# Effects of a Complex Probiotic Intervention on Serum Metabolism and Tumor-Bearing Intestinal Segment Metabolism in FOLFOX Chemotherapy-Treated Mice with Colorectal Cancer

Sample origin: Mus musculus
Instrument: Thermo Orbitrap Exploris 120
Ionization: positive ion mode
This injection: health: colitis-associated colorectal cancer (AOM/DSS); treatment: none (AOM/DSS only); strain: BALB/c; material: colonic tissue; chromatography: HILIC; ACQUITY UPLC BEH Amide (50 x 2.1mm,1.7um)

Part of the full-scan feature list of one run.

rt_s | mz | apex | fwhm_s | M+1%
191 | 216.868 | 4.0e5 | 13 | -
191 | 170.117 | 3.6e5 | 11 | -
191 | 259.140 | 3.0e5 | 4 | -
191 | 186.112 | 2.3e5 | 5 | -
191 | 259.176 | 2.0e5 | 4 | -
191 | 196.096 | 6.4e5 | 3 | -
191 | 302.218 | 6.0e5 | 4 | -
191 | 120.096 | 2.8e5 | 18 | -
191 | 117.102 | 2.6e5 | 13 | -
191 | 369.987 | 1.7e5 | 6 | -
191 | 100.075 | 1.6e5 | 10 | -
192 | 90.055 | 1.8e6 | 4 | -
192 | 283.062 | 1.3e6 | 4 | 9
192 | 184.090 | 1.2e6 | 4 | 9
192 | 201.117 | 7.4e5 | 4 | 17
192 | 332.031 | 4.6e5 | 7 | -
192 | 276.064 | 4.0e5 | 7 | -
192 | 228.080 | 3.7e5 | 3 | -
192 | 285.119 | 3.5e5 | 3 | -
192 | 195.076 | 3.5e5 | 4 | -
192 | 277.048 | 2.8e5 | 7 | -
192 | 244.058 | 2.6e5 | 2 | -
192 | 212.091 | 2.3e5 | 4 | -
192 | 259.038 | 2.1e5 | 8 | -
192 | 111.055 | 2.0e5 | 10 | -
192 | 226.129 | 1.6e5 | 4 | -
192 | 198.135 | 1.6e5 | 6 | -
192 | 194.117 | 1.5e5 | 10 | -
192 | 101.071 | 1.5e5 | 15 | -
193 | 160.901 | 2.8e6 | 19 | -
193 | 188.175 | 1.5e6 | 17 | 10
193 | 75.055 | 1.1e6 | 15 | -
193 | 198.076 | 1.0e6 | 3 | -
193 | 112.087 | 9.2e5 | 15 | -
193 | 139.914 | 8.0e5 | 19 | -
193 | 294.181 | 5.2e5 | 4 | -
193 | 162.899 | 4.6e5 | 18 | -
193 | 172.071 | 3.6e5 | 4 | -
193 | 329.182 | 3.2e5 | 3 | -
193 | 199.119 | 2.3e5 | 5 | -
193 | 157.097 | 2.1e5 | 6 | -
193 | 125.107 | 1.6e5 | 15 | -
193 | 143.081 | 1.6e6 | 4 | -
193 | 104.070 | 1.5e6 | 4 | -
193 | 207.097 | 1.4e6 | 4 | -
193 | 127.123 | 5.3e5 | 15 | -
193 | 129.113 | 3.3e5 | 16 | -
193 | 283.009 | 3.1e5 | 3 | -
193 | 189.087 | 2.1e5 | 3 | -
193 | 74.071 | 1.7e5 | 16 | -
193 | 267.035 | 1.7e5 | 4 | -
193 | 111.091 | 1.7e5 | 16 | -
194 | 83.060 | 2.2e6 | 12 | -
194 | 74.096 | 1.3e6 | 15 | 4
194 | 271.912 | 1.2e6 | 4 | -
194 | 230.186 | 8.7e5 | 5 | 12
194 | 171.149 | 7.4e5 | 17 | -
194 | 97.076 | 7.0e5 | 15 | -
194 | 156.149 | 6.7e5 | 18 | -
194 | 109.076 | 6.3e5 | 6 | -
194 | 309.868 | 4.8e5 | 2 | -
194 | 84.081 | 4.6e5 | 16 | -
194 | 293.894 | 4.1e5 | 3 | -
194 | 160.108 | 4.0e5 | 4 | -
194 | 216.123 | 3.9e5 | 3 | -
194 | 245.160 | 3.7e5 | 4 | -
194 | 188.104 | 3.7e5 | 4 | -
194 | 222.988 | 3.3e5 | 3 | -
195 | 173.103 | 1.2e6 | 7 | 6
195 | 148.097 | 1.0e6 | 8 | 7
195 | 255.938 | 5.8e5 | 3 | -
195 | 88.112 | 4.2e5 | 15 | -
195 | 152.070 | 3.6e5 | 12 | -
195 | 320.163 | 3.0e5 | 3 | -
195 | 106.086 | 2.6e5 | 10 | -
195 | 282.839 | 2.3e5 | 9 | -
195 | 179.118 | 2.2e5 | 15 | -
195 | 88.076 | 2.1e5 | 8 | -
195 | 262.977 | 2.1e5 | 6 | -
195 | 242.150 | 2.1e5 | 4 | -
195 | 204.098 | 2.0e5 | 3 | -
195 | 129.102 | 1.9e5 | 16 | -
195 | 89.071 | 1.7e5 | 14 | -
195 | 179.907 | 1.5e5 | 8 | -
196 | 144.982 | 7.6e5 | 9 | -
196 | 140.118 | 2.8e5 | 10 | -
196 | 360.955 | 2.7e5 | 7 | -
196 | 148.060 | 1.8e5 | 8 | -
196 | 207.014 | 1.7e5 | 4 | -
196 | 125.071 | 1.5e5 | 10 | -
196 | 258.144 | 1.6e6 | 4 | -
196 | 159.168 | 8.8e5 | 15 | -
196 | 314.171 | 5.8e5 | 4 | 30
196 | 136.062 | 4.0e5 | 8 | -
196 | 122.081 | 4.0e5 | 7 | -
196 | 182.092 | 3.7e5 | 4 | -
196 | 215.139 | 3.6e5 | 10 | -
196 | 407.228 | 3.4e5 | 4 | -
196 | 292.175 | 3.0e5 | 3 | -
196 | 123.941 | 2.9e5 | 6 | -
196 | 198.123 | 2.5e5 | 12 | -
196 | 182.081 | 2.2e5 | 8 | -
196 | 216.134 | 2.1e5 | 9 | -
196 | 228.195 | 1.6e5 | 8 | -
196 | 129.138 | 1.5e5 | 15 | -
197 | 288.203 | 2.5e6 | 3 | 13
197 | 175.119 | 1.8e6 | 3 | -
197 | 72.081 | 1.5e6 | 9 | 4
197 | 89.107 | 1.3e6 | 10 | -
197 | 177.087 | 1.2e6 | 3 | -
197 | 317.193 | 1.2e6 | 8 | 11
197 | 213.123 | 8.3e5 | 6 | -
197 | 103.050 | 8.2e5 | 4 | -
197 | 248.124 | 7.6e5 | 2 | -
197 | 128.070 | 6.8e5 | 5 | -
197 | 78.956 | 6.5e5 | 10 | -
197 | 157.083 | 6.3e5 | 5 | -
197 | 86.096 | 5.7e5 | 7 | -
197 | 269.160 | 5.2e5 | 8 | -
197 | 206.102 | 4.5e5 | 4 | -
197 | 331.209 | 3.6e5 | 4 | -
197 | 262.176 | 3.4e5 | 3 | -
197 | 86.060 | 3.4e5 | 3 | -
197 | 103.123 | 3.2e5 | 3 | -
197 | 310.176 | 2.7e5 | 8 | -
197 | 357.224 | 2.7e5 | 4 | -
197 | 142.134 | 2.6e5 | 10 | -
197 | 163.050 | 2.5e5 | 8 | -
197 | 156.077 | 2.4e5 | 6 | -
197 | 231.145 | 2.3e5 | 3 | -
197 | 165.065 | 2.3e5 | 9 | -
197 | 284.160 | 2.3e5 | 4 | -
197 | 375.198 | 2.1e5 | 3 | -
197 | 130.159 | 1.8e5 | 12 | -
197 | 312.192 | 1.7e5 | 5 | -
197 | 145.133 | 1.6e5 | 8 | -
198 | 116.082 | 1.6e6 | 3 | -
198 | 144.927 | 1.4e6 | 4 | -
198 | 254.147 | 1.2e6 | 3 | -
198 | 227.114 | 6.0e5 | 3 | -
198 | 203.139 | 5.2e5 | 3 | -
198 | 230.113 | 4.9e5 | 3 | -
198 | 239.102 | 4.4e5 | 3 | -
198 | 184.920 | 3.9e5 | 3 | -
198 | 129.066 | 3.8e5 | 6 | -
198 | 245.124 | 1.8e5 | 3 | -
198 | 197.139 | 1.7e5 | 9 | -
198 | 184.060 | 1.6e5 | 3 | -
198 | 155.081 | 1.6e5 | 9 | -
198 | 247.057 | 2.3e6 | 3 | -
198 | 269.039 | 2.1e6 | 3 | -
198 | 291.021 | 1.7e6 | 3 | -
198 | 345.947 | 1.5e6 | 3 | -
198 | 279.975 | 1.1e6 | 3 | -
198 | 250.892 | 7.4e5 | 3 | -
198 | 385.940 | 6.7e5 | 3 | -
198 | 290.884 | 6.6e5 | 3 | -
198 | 188.128 | 5.1e5 | 3 | -
198 | 387.235 | 3.9e5 | 2 | -
198 | 144.048 | 2.7e5 | 5 | -
198 | 266.923 | 1.9e5 | 5 | -
198 | 189.970 | 1.7e5 | 4 | -
199 | 321.986 | 8.3e5 | 4 | -
199 | 361.978 | 6.8e5 | 3 | -
199 | 451.911 | 4.9e5 | 3 | -
199 | 403.988 | 2.3e5 | 3 | -
200 | 134.019 | 1.8e6 | 4 | -
200 | 400.903 | 1.6e6 | 9 | -
200 | 298.025 | 7.0e5 | 3 | -
200 | 256.014 | 4.7e5 | 4 | -
200 | 235.921 | 3.4e5 | 9 | -
200 | 344.984 | 3.0e5 | 11 | -
200 | 588.870 | 2.7e5 | 7 | -
200 | 602.922 | 2.3e5 | 3 | -
200 | 423.888 | 1.8e5 | 8 | -
200 | 242.961 | 1.7e5 | 4 | -
200 | 120.966 | 1.7e5 | 4 | -
200 | 364.008 | 2.8e6 | 3 | 8
200 | 456.965 | 2.6e6 | 3 | 12
200 | 387.969 | 2.5e6 | 3 | -
200 | 210.956 | 2.4e6 | 5 | -
200 | 298.036 | 2.1e6 | 3 | -
200 | 340.046 | 2.0e6 | 3 | -
200 | 438.179 | 1.9e6 | 3 | -
200 | 329.092 | 1.8e6 | 3 | -
200 | 480.927 | 1.7e6 | 3 | 11
200 | 438.916 | 1.5e6 | 7 | -
200 | 414.955 | 1.5e6 | 3 | -
200 | 538.968 | 1.3e6 | 3 | -
200 | 515.007 | 1.3e6 | 3 | -
200 | 404.001 | 1.1e6 | 3 | -
200 | 504.888 | 9.5e5 | 8 | -
200 | 449.969 | 9.3e5 | 3 | -
200 | 471.951 | 9.3e5 | 3 | -
200 | 496.958 | 9.1e5 | 3 | -
200 | 144.985 | 9.0e5 | 3 | -
200 | 376.942 | 8.3e5 | 5 | -
200 | 469.972 | 8.3e5 | 3 | -
200 | 446.010 | 8.1e5 | 3 | -
200 | 562.929 | 7.8e5 | 3 | -
200 | 170.032 | 7.7e5 | 3 | -
200 | 511.969 | 7.6e5 | 3 | -
200 | 155.056 | 7.5e5 | 3 | -
200 | 595.952 | 7.3e5 | 5 | -
200 | 533.951 | 7.3e5 | 3 | -
200 | 422.049 | 7.2e5 | 3 | -
200 | 427.962 | 7.0e5 | 4 | -
200 | 365.986 | 6.8e5 | 3 | -
200 | 458.945 | 6.8e5 | 3 | -
200 | 158.030 | 6.8e5 | 3 | -
200 | 296.918 | 6.7e5 | 7 | -
200 | 435.056 | 6.3e5 | 3 | -
200 | 146.019 | 6.1e5 | 7 | -
200 | 520.919 | 6.0e5 | 5 | -
200 | 620.971 | 5.7e5 | 3 | -
200 | 573.971 | 5.4e5 | 3 | -
200 | 460.924 | 5.2e5 | 5 | -
200 | 540.948 | 5.1e5 | 3 | -
200 | 202.969 | 5.1e5 | 4 | -
200 | 701.915 | 4.5e5 | 4 | -
200 | 198.022 | 4.4e5 | 3 | -
200 | 518.966 | 4.4e5 | 3 | -
200 | 275.160 | 4.3e5 | 3 | -
200 | 622.951 | 4.3e5 | 3 | -
200 | 378.921 | 4.3e5 | 3 | -
200 | 294.938 | 4.2e5 | 4 | -
200 | 542.927 | 4.2e5 | 3 | -
200 | 679.934 | 4.2e5 | 3 | -
200 | 763.916 | 4.1e5 | 3 | -
200 | 617.933 | 4.1e5 | 4 | -
200 | 447.990 | 4.0e5 | 3 | -
200 | 555.934 | 3.9e5 | 3 | -
200 | 644.932 | 3.9e5 | 3 | -
200 | 785.897 | 3.8e5 | 3 | -
200 | 551.975 | 3.7e5 | 3 | -
200 | 531.972 | 3.7e5 | 3 | -
200 | 586.891 | 3.6e5 | 7 | -
200 | 624.930 | 3.4e5 | 3 | -
200 | 390.994 | 3.3e5 | 3 | -
200 | 648.891 | 3.3e5 | 7 | -
200 | 270.978 | 3.3e5 | 3 | -
200 | 520.945 | 3.2e5 | 3 | -
200 | 522.924 | 3.2e5 | 7 | -
200 | 427.987 | 3.2e5 | 3 | -
200 | 564.909 | 3.2e5 | 3 | -
200 | 578.961 | 3.0e5 | 3 | -
200 | 626.910 | 3.0e5 | 7 | -
200 | 544.905 | 3.0e5 | 8 | -
200 | 308.933 | 2.9e5 | 3 | -
200 | 544.880 | 2.8e5 | 9 | -
200 | 639.916 | 2.8e5 | 3 | -
200 | 646.912 | 2.6e5 | 3 | -
200 | 593.972 | 2.6e5 | 4 | -
200 | 677.955 | 2.6e5 | 3 | -
200 | 732.873 | 2.4e5 | 7 | -
200 | 743.870 | 2.4e5 | 5 | -
200 | 236.922 | 2.2e5 | 8 | -
200 | 272.956 | 2.2e5 | 4 | -
200 | 734.852 | 2.1e5 | 8 | -
200 | 106.971 | 2.0e5 | 4 | -
200 | 699.936 | 2.0e5 | 3 | -
200 | 723.897 | 1.9e5 | 3 | -
200 | 553.954 | 1.8e5 | 3 | -
200 | 192.014 | 1.7e5 | 3 | -
200 | 953.860 | 1.6e5 | 3 | -
200 | 90.976 | 1.5e5 | 3 | -
201 | 318.900 | 1.8e6 | 8 | -
201 | 493.933 | 8.1e5 | 4 | -
201 | 164.029 | 5.1e5 | 7 | -
201 | 329.007 | 5.1e5 | 15 | 18
201 | 509.964 | 3.8e5 | 3 | -
201 | 628.889 | 3.5e5 | 8 | -
201 | 482.906 | 3.4e5 | 7 | -
201 | 847.898 | 3.0e5 | 4 | -
201 | 931.879 | 2.8e5 | 3 | -
201 | 575.936 | 2.4e5 | 4 | -
201 | 72.056 | 2.4e5 | 4 | -
201 | 869.880 | 2.3e5 | 5 | -
201 | 661.897 | 2.2e5 | 3 | -
201 | 87.080 | 1.8e5 | 6 | -
202 | 422.885 | 2.4e6 | 9 | -
202 | 380.874 | 2.4e6 | 9 | -
202 | 116.082 | 1.6e6 | 7 | -
202 | 462.878 | 8.1e5 | 9 | -
202 | 484.885 | 6.6e5 | 9 | -
202 | 546.886 | 6.2e5 | 9 | -
202 | 672.851 | 1.9e5 | 7 | -
202 | 212.936 | 1.8e5 | 4 | -
202 | 486.864 | 1.6e6 | 9 | -
202 | 676.811 | 6.8e5 | 9 | -
202 | 524.903 | 6.5e5 | 8 | -
202 | 380.899 | 5.6e5 | 8 | -
202 | 800.810 | 4.3e5 | 9 | -
202 | 590.849 | 4.0e5 | 9 | -
202 | 198.069 | 3.8e5 | 7 | -
203 | 424.864 | 2.0e6 | 9 | -
203 | 402.882 | 1.8e6 | 9 | -
203 | 654.829 | 1.6e6 | 8 | 13
203 | 570.847 | 1.4e6 | 9 | 12
203 | 526.883 | 1.2e6 | 9 | -
203 | 632.847 | 1.2e6 | 8 | 19
203 | 716.829 | 9.3e5 | 6 | 24
203 | 548.864 | 9.2e5 | 9 | -
203 | 508.846 | 9.0e5 | 9 | -
203 | 652.849 | 6.8e5 | 8 | -
203 | 528.849 | 6.5e5 | 9 | -
203 | 247.004 | 6.4e5 | 14 | -
203 | 630.867 | 6.1e5 | 8 | -
203 | 884.792 | 5.5e5 | 5 | -
203 | 738.810 | 5.4e5 | 9 | -
203 | 530.828 | 5.0e5 | 9 | -
203 | 906.775 | 5.0e5 | 5 | -
203 | 262.981 | 4.7e5 | 15 | -
203 | 610.862 | 4.3e5 | 5 | -
203 | 552.810 | 4.3e5 | 9 | -
203 | 506.867 | 4.0e5 | 9 | -
203 | 208.938 | 3.8e5 | 9 | -
203 | 758.815 | 3.0e5 | 5 | -
203 | 712.870 | 2.8e5 | 5 | -
203 | 864.783 | 2.7e5 | 5 | -
203 | 895.782 | 2.2e5 | 4 | -
203 | 778.827 | 2.0e5 | 7 | -
203 | 426.987 | 1.9e5 | 14 | -
203 | 418.856 | 1.7e5 | 6 | -
203 | 880.834 | 1.7e5 | 5 | -
204 | 446.846 | 1.7e6 | 9 | -
204 | 464.882 | 8.9e5 | 9 | -
204 | 592.828 | 8.3e5 | 9 | -
204 | 462.902 | 7.7e5 | 9 | -
204 | 822.793 | 6.9e5 | 5 | -
204 | 486.839 | 5.8e5 | 9 | -
204 | 160.133 | 5.4e5 | 3 | -
204 | 252.928 | 5.3e5 | 5 | -
204 | 356.856 | 4.1e5 | 15 | -
204 | 798.831 | 3.9e5 | 7 | -
204 | 692.867 | 3.7e5 | 5 | -
204 | 674.832 | 3.7e5 | 7 | -
204 | 650.871 | 3.7e5 | 7 | -
204 | 694.847 | 3.7e5 | 7 | -
204 | 266.097 | 3.7e5 | 3 | -
204 | 568.842 | 3.6e5 | 5 | -
204 | 780.800 | 3.6e5 | 4 | -
204 | 1052.758 | 3.5e5 | 6 | -
204 | 882.814 | 3.5e5 | 7 | -
204 | 358.892 | 3.3e5 | 5 | -
204 | 276.914 | 3.0e5 | 8 | -
204 | 1050.778 | 2.6e5 | 5 | -
204 | 736.832 | 2.6e5 | 8 | -
204 | 714.849 | 2.4e5 | 8 | -
204 | 1074.741 | 2.1e5 | 5 | -
204 | 796.852 | 2.1e5 | 7 | -
204 | 636.792 | 1.9e5 | 8 | -
204 | 698.794 | 5.8e5 | 6 | -
204 | 359.888 | 5.0e5 | 10 | -
204 | 990.757 | 4.1e5 | 5 | -
204 | 614.811 | 4.1e5 | 9 | -
204 | 566.888 | 4.1e5 | 8 | -
204 | 968.776 | 3.7e5 | 8 | -
204 | 782.774 | 3.6e5 | 7 | -
204 | 760.792 | 3.6e5 | 6 | -
204 | 85.029 | 2.5e5 | 3 | -
204 | 487.863 | 2.5e5 | 7 | -
204 | 1136.741 | 2.0e5 | 5 | -
204 | 261.130 | 2.0e5 | 8 | -
204 | 612.831 | 1.7e5 | 7 | -
204 | 801.809 | 1.7e5 | 4 | -
205 | 203.139 | 1.6e6 | 3 | -
205 | 203.102 | 5.1e5 | 3 | -
205 | 335.926 | 4.4e5 | 11 | -
205 | 568.867 | 3.8e5 | 9 | -
205 | 425.859 | 3.8e5 | 10 | -
205 | 928.755 | 2.9e5 | 5 | -
205 | 966.796 | 2.6e5 | 7 | -
205 | 377.022 | 2.3e5 | 7 | -
205 | 549.862 | 1.9e5 | 6 | -
205 | 608.886 | 1.9e5 | 8 | -
205 | 438.859 | 1.8e5 | 12 | -
206 | 83.060 | 1.3e6 | 6 | -
206 | 261.144 | 2.7e5 | 4 | -
206 | 441.891 | 2.6e5 | 7 | -
206 | 411.010 | 2.4e5 | 15 | -
206 | 507.863 | 1.8e5 | 3 | -
206 | 509.842 | 1.7e5 | 3 | -
206 | 204.123 | 1.1e6 | 5 | -
206 | 319.895 | 1.0e6 | 11 | -
206 | 260.197 | 2.9e5 | 5 | -
206 | 401.898 | 2.9e5 | 13 | -
206 | 204.098 | 2.7e5 | 3 | -
207 | 187.108 | 2.1e6 | 3 | -
207 | 144.102 | 2.0e6 | 3 | -
207 | 246.156 | 1.1e6 | 12 | 11
207 | 288.203 | 9.2e5 | 5 | -
207 | 227.114 | 7.9e5 | 15 | -
207 | 260.171 | 6.2e5 | 15 | -
207 | 274.187 | 6.0e5 | 5 | -
207 | 274.274 | 4.9e5 | 16 | 25
207 | 266.923 | 1.6e5 | 9 | -
208 | 116.082 | 1.8e6 | 5 | 5
208 | 129.066 | 1.1e6 | 7 | -
208 | 331.931 | 6.7e5 | 5 | -
